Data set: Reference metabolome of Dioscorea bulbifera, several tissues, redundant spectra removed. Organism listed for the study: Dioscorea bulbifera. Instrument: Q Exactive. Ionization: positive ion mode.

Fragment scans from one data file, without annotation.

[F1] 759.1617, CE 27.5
441.091:1000
261.028:999
417.046:937
98.976:563
201.007:562
279.038:505
219.017:502
170.996:409
189.007:389
321.049:360
128.986:275
116.986:273
158.996:259
243.017:254
237.028:234
177.007:212
182.996:199
110.975:194
381.069:178
399.080:164
146.996:142
291.038:131

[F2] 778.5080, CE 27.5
70.066:1000
778.511:64
616.455:23

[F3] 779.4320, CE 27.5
779.432:1000
184.074:52
160.151:20
449.935:17
531.907:16
178.024:15

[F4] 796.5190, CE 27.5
70.066:1000
778.509:62
616.456:13

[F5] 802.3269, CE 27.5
375.143:1000
333.133:139
315.122:114
249.112:102
360.144:97
185.096:79
347.148:68
378.154:65
297.112:59
167.085:56
161.096:54
251.107:52
269.117:50
109.029:49
159.080:42
231.101:38
169.101:36
143.085:34
376.146:34
195.117:30
157.101:29
206.093:29

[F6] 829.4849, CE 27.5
829.485:1000
184.074:34
101.015:28
101.926:28
449.431:28
74.914:27
331.072:27
385.360:26
747.419:25
67.055:24
287.065:23

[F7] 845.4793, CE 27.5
845.479:1000
70.873:29
380.812:17
832.442:17
396.527:16
100.541:14
61.123:13

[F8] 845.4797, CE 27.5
845.479:1000
336.272:20
499.990:18
219.087:17
324.904:16
67.894:15
75.885:15
365.398:15
97.029:14
146.138:13

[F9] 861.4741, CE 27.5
861.475:1000
81.070:29
121.065:19
91.055:17
67.055:14
93.070:13
79.055:12
551.265:12
395.332:11
434.470:11
81.034:10
156.876:10

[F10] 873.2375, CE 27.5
261.028:1000
513.112:886
279.038:630
201.007:488
219.017:459
98.976:343
531.123:334
321.049:288
189.007:259
243.017:230
116.986:205
381.071:196
237.028:179
399.081:176
177.007:168
207.017:166
170.996:164
291.038:155
161.012:154
128.986:149
158.996:148
249.028:138

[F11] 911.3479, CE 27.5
759.301:1000
911.348:833
134.060:190
337.118:157
626.248:124
249.102:97
760.304:93
426.142:88
277.097:87
486.163:84
566.229:84
621.268:63
561.247:62
305.091:61
444.191:60
594.223:57
70.099:53
79.055:48
309.122:47
340.145:42
442.176:39
187.087:36

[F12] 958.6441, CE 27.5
316.284:1000
298.274:145
250.253:55
280.263:44
212.237:42
317.288:37
94.066:33
262.253:25
68.050:22
69.071:18
72.045:15
83.086:15
238.253:15
81.070:14
67.055:13
95.086:13
